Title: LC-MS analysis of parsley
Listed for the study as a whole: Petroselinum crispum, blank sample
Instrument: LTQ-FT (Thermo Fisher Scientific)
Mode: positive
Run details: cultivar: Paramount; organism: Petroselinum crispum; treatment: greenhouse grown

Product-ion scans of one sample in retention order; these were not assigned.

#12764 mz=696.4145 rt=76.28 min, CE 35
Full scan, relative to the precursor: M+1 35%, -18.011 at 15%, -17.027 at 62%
strong (>30%): 485.209 565.064 678.837 679.564
medium (5-30%): 280.159 340.317 341.127 369.029 409.390 412.997 415.190 419.263 443.454 499.385 500.309 550.471 661.506 662.365

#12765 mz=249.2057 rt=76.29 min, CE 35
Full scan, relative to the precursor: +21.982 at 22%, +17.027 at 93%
strong (>30%): 173.020 231.173
medium (5-30%): 114.996 117.078 120.990 134.909 174.963 213.167 221.117 234.062
weak (<5%): 100.978 137.105 161.044 167.124 189.203 191.052 193.013 232.095

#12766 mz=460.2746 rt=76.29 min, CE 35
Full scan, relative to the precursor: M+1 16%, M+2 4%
strong (>30%): 426.953
medium (5-30%): 209.034 296.910 384.876 426.077
weak (<5%): 146.906 208.168 253.029 296.237 355.088 384.033 425.001 444.523

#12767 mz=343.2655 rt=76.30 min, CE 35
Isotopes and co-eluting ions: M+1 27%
strong (>30%): 325.267
weak (<5%): 307.241

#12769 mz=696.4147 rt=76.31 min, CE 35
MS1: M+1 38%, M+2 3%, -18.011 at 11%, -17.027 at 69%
strong (>30%): 317.352 341.243 355.200 356.150 409.355 427.172 432.354 485.371 499.395 500.454 552.808 565.093 597.626 607.882 612.088 651.002 678.831 679.465

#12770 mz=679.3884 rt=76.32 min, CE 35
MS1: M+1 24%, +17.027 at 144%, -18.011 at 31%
strong (>30%): 207.088 235.064 271.280 287.816 301.146 307.042 365.370 398.349 405.195 443.333 447.913 469.231 514.569 601.737 622.682 649.331 662.266 662.976

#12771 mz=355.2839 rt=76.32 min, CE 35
strong (>30%): 337.258
medium (5-30%): 245.139 263.254 281.091 313.791 327.027
weak (<5%): 165.038 177.051 207.027 247.186 261.326 267.140 285.004 295.336 297.076 309.224 319.188 332.068

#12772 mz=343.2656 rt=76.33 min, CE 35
strong (>30%): 325.233
weak (<5%): 307.245

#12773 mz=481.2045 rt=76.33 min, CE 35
strong (>30%): 423.313 435.202 445.192 462.328 463.406
medium (5-30%): 184.030 185.088 251.065 253.060 295.115 309.300 352.283 363.176 367.139 379.910 382.215 391.314 451.342

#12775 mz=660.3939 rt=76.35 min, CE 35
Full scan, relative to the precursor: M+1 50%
strong (>30%): 463.360 607.314
medium (5-30%): 445.376
weak (<5%): 589.387 625.101

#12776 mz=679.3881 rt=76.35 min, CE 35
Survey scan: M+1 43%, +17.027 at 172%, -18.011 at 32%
strong (>30%): 644.468 662.271
medium (5-30%): 271.097 277.067 294.098 301.210 337.308 341.857 350.246 366.905 369.149 403.968 490.237 548.865 590.417 605.614 607.172 617.403

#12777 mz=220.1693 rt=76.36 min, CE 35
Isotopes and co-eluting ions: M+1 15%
strong (>30%): 121.958 122.973
medium (5-30%): 104.911 106.023

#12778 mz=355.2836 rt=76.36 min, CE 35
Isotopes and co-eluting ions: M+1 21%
strong (>30%): 337.248
medium (5-30%): 245.261 263.227 314.202 327.238
weak (<5%): 189.124 239.038 265.243 267.071 281.159 295.347 313.169 319.184 331.901

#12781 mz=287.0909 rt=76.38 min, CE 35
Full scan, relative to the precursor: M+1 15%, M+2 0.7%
strong (>30%): 202.921
weak (<5%): 201.037

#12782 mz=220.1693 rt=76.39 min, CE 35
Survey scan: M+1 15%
strong (>30%): 121.948
medium (5-30%): 104.981

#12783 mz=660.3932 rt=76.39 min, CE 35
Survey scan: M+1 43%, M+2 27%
strong (>30%): 463.321 607.378
medium (5-30%): 445.375
weak (<5%): 427.321 589.328 624.794

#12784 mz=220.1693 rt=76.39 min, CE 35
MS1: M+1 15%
strong (>30%): 121.998 122.930
medium (5-30%): 104.980 105.951

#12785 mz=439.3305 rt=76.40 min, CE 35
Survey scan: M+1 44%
strong (>30%): 220.179
medium (5-30%): 351.305 365.296 379.377 381.375 421.260 421.923
weak (<5%): 265.285 269.134 295.126 319.263 340.933 353.321 359.358 393.167 407.167 409.299 420.071

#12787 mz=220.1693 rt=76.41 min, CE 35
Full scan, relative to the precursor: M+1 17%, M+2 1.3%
strong (>30%): 121.946
medium (5-30%): 104.956

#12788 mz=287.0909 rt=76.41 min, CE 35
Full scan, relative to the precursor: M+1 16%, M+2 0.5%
strong (>30%): 203.005
weak (<5%): 201.090 202.179

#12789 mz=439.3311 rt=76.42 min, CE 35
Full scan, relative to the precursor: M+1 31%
strong (>30%): 220.173
medium (5-30%): 365.355 381.311 421.108
weak (<5%): 379.187 393.308 396.372 403.469 422.085

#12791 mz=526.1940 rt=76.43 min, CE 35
strong (>30%): 359.306 392.347 393.914 454.796 463.237 507.043 508.296 509.239
medium (5-30%): 268.881 308.207 310.339 378.376 382.375 383.238 404.655 409.490 466.762 495.078

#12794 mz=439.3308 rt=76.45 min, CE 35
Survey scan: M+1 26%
strong (>30%): 221.158 287.103 360.390 366.844 374.930 380.247 396.088 396.986 422.372 423.084 425.371
medium (5-30%): 217.170 256.902 294.188 321.303 329.158 352.266 413.248

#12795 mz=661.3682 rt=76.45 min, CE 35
strong (>30%): 337.292 445.262 463.310 464.412 481.276 608.388
medium (5-30%): 353.265 361.221 371.286 407.492 421.283 427.492 433.240 446.284 499.423 607.416 625.688 643.152

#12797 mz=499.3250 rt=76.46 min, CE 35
strong (>30%): 337.244 445.285 481.292
medium (5-30%): 245.285 263.249 305.245 317.258 353.357 361.299 365.289 371.383 389.297 407.326 425.303 427.432 439.436 441.272 463.215

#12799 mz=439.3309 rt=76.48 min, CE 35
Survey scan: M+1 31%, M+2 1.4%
strong (>30%): 221.182 292.340 352.302 359.201 398.884 413.240 422.416
medium (5-30%): 212.195 260.153 274.035 279.244 294.185 295.055 300.785 322.081 378.353 380.272 383.886

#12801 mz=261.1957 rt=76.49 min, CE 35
strong (>30%): 233.021 243.198
medium (5-30%): 118.991 137.112 147.153 149.126 168.976 175.151 177.179 203.070 205.163 205.933 214.821 219.101 231.125 244.274 245.208 246.235

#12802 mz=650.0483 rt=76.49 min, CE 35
strong (>30%): 270.958 603.268 631.376 632.213
medium (5-30%): 272.056 309.162 321.050 350.175 351.387 396.392 473.406 519.252 537.253 549.935 561.219 591.241 613.352 614.412

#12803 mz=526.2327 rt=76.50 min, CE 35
strong (>30%): 164.036 233.267 293.051 307.272 352.405 360.116 365.304 382.186 394.196 409.295 416.247 428.222 444.809 452.384 465.310 469.302 508.014 508.681

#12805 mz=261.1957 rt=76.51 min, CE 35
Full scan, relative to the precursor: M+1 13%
strong (>30%): 243.179
medium (5-30%): 120.975 146.038 159.080 160.956 162.005 162.892 177.060 187.177 188.945 201.118 203.140 204.974 215.131 216.220 219.132 226.832 247.165

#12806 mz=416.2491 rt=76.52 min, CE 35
strong (>30%): 380.971 398.335
medium (5-30%): 326.287 338.348 367.287 370.353 379.949 399.128
weak (<5%): 147.076 191.035 254.081 256.060 265.115 276.158 292.883 307.152 312.101 375.225

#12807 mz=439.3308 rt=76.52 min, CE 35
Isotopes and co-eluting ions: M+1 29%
strong (>30%): 423.229
medium (5-30%): 197.170 221.160 222.157 255.312 273.242 282.734 309.176 332.324 339.337 353.256 367.693 380.269 381.148 383.196 395.234 397.127 409.097

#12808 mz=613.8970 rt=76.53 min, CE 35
strong (>30%): 226.255 307.108 334.108 367.153 397.357 441.502 451.523 496.000 522.169 539.575 553.271 569.707 578.085 586.004 595.316 596.862
medium (5-30%): 223.281 365.140

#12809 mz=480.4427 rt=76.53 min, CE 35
strong (>30%): 184.002 462.436
medium (5-30%): 463.389
weak (<5%): 202.225 420.309 438.725

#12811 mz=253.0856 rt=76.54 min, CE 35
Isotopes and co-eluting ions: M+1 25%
strong (>30%): 151.014
medium (5-30%): 129.005 197.111 207.030 225.105 234.970 238.192
weak (<5%): 102.995 122.978 151.924 165.084 166.978 178.935 185.093 239.075

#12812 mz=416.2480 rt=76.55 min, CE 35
strong (>30%): 380.804 398.469
medium (5-30%): 217.049 309.181 338.874 373.658 388.307
weak (<5%): 134.083 191.844 237.275 256.719 304.133 317.198 324.746 337.188 370.189 384.898 399.492

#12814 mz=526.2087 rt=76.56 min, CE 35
strong (>30%): 330.348 347.393 354.214 356.239 382.725 392.459 406.471 411.244 440.078 465.432 468.172 476.694 479.904 507.291 508.211 509.520
medium (5-30%): 221.224 436.242

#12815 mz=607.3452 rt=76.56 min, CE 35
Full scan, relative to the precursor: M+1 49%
strong (>30%): 271.129 395.324 475.186
medium (5-30%): 195.044 267.182 269.200 321.190 339.270 377.250 463.199 479.371 533.362 553.283 571.383 589.380
weak (<5%): 303.216 515.317 529.314

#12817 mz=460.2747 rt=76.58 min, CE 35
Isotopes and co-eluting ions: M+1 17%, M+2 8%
strong (>30%): 424.391 425.093
medium (5-30%): 206.999 294.952 382.962 442.195
weak (<5%): 251.202 263.138 350.911 352.843 382.168 443.201

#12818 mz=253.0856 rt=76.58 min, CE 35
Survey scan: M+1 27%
strong (>30%): 151.027
medium (5-30%): 128.990 197.069 217.163 225.145 235.173 238.026
weak (<5%): 152.056 167.139 169.136 179.048 183.132 185.018 195.150 207.131 226.180 234.235 239.243

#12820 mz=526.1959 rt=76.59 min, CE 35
strong (>30%): 306.992 308.799 354.265 365.441 378.277 451.900 467.406 481.288 490.226 494.469 507.555 508.323
medium (5-30%): 293.283 295.353 438.173 484.489 492.472 495.558

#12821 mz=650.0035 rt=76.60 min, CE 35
strong (>30%): 271.088 350.190 603.256 631.307 632.184
medium (5-30%): 272.315 279.245 351.195 431.046 459.164 475.526 503.296 535.071 586.910 591.027 613.364 619.425 632.974

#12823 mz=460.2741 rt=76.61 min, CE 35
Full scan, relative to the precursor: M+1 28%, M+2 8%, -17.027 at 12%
strong (>30%): 425.019
medium (5-30%): 207.055 294.799 382.836 424.222 442.207
weak (<5%): 147.136 251.091 351.034 352.737 435.812 446.270

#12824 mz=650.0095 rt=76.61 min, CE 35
strong (>30%): 271.103 272.022 350.091 475.006 603.025 604.047 631.210
medium (5-30%): 352.153 390.230 396.172 397.076 408.498 460.934 519.613 534.330 549.473 592.403 631.958

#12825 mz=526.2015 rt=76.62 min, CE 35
strong (>30%): 171.011 278.242 279.940 283.294 395.265 416.653 422.370 423.373 437.015 466.460 468.243 502.892 507.425 508.196
medium (5-30%): 246.820 371.374 440.396 495.345

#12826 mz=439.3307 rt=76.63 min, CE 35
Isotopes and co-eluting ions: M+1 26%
strong (>30%): 220.178 221.131 222.200 381.323 423.233
medium (5-30%): 207.974 239.163 253.079 261.246 264.879 267.264 309.103 311.054 339.208 341.141 367.258 409.238 424.330

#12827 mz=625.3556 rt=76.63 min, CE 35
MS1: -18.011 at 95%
strong (>30%): 377.135 462.937 565.358 579.076 607.312
medium (5-30%): 257.045 267.203 339.185 353.215 411.362 426.692 435.156 467.284 495.433 509.330 523.180 567.096 589.178

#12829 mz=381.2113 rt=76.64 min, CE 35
strong (>30%): 363.329
medium (5-30%): 123.154 251.164 307.147 321.300 323.323 345.370 353.010 362.728
weak (<5%): 163.056 169.095 207.012 211.007 280.155 281.149 295.283 309.096 319.705

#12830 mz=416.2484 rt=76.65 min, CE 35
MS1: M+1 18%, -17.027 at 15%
strong (>30%): 382.193 389.209 399.284
medium (5-30%): 207.082 220.142 241.160 252.250 253.226 277.206 283.299 324.940 329.192 332.868 341.059 343.347 355.083 370.991 400.461

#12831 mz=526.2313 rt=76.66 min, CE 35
strong (>30%): 508.260
medium (5-30%): 196.164 263.230 305.733 311.227 336.282 367.126 398.232 407.098 411.471 422.328 434.454 452.434 466.378 468.865 507.353 510.378 519.585

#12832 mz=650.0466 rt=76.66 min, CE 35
strong (>30%): 271.201 603.150 631.319 632.363
medium (5-30%): 262.974 272.270 293.254 312.879 351.276 396.243 437.436 517.181 519.306 549.472 562.260 591.265 617.364 621.451

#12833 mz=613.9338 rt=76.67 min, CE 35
strong (>30%): 553.281 554.856 567.236 595.357 596.593
medium (5-30%): 248.823 295.248 325.393 326.921 365.153 381.270 470.789 493.345 495.653 496.312 525.349 539.240 556.628

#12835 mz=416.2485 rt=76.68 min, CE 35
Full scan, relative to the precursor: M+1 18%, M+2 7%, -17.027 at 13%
strong (>30%): 381.799 398.940
medium (5-30%): 129.075 183.004 212.982 227.121 255.304 262.042 277.071 319.070 329.273 333.064 339.114 339.749 343.276 361.255 371.256 374.985

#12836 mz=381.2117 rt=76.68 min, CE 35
strong (>30%): 363.189
medium (5-30%): 251.044 321.303 323.263
weak (<5%): 146.974 190.837 195.053 206.962 249.247 267.258 293.034 309.246 316.847 319.077 335.138 346.200 365.432 379.223

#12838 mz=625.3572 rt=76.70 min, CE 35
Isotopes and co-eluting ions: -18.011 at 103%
strong (>30%): 537.207 565.154 593.499 607.424
medium (5-30%): 179.114 295.052 337.365 393.034 409.166 419.013 425.333 430.181 463.311 475.986 484.386 579.226 580.974 587.572

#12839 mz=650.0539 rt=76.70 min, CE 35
strong (>30%): 271.029 603.372 604.332 621.050 631.345
medium (5-30%): 265.090 350.023 351.317 373.340 396.116 435.351 473.148 475.057 519.554 588.739 592.942 606.031 647.937

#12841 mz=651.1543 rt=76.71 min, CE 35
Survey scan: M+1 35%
strong (>30%): 271.068 519.074
medium (5-30%): 433.070 565.013
weak (<5%): 403.195 475.028

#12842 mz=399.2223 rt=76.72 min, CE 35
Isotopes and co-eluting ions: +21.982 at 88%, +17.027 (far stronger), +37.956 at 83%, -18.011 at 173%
strong (>30%): 199.080 213.120 269.268 279.245 325.250 339.236 341.230 357.029 381.293 382.253
medium (5-30%): 196.877 219.097 223.169 267.135 270.850 299.099 311.161 380.388

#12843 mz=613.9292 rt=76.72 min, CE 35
strong (>30%): 307.074 595.299
medium (5-30%): 253.163 293.305 305.343 367.287 369.298 401.483 412.479 441.248 461.141 481.283 483.439 509.568 539.433 553.692 555.544 581.071

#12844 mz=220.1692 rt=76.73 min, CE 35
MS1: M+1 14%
strong (>30%): 122.005 122.985 124.004
medium (5-30%): 104.991 106.001 106.944
weak (<5%): 151.993
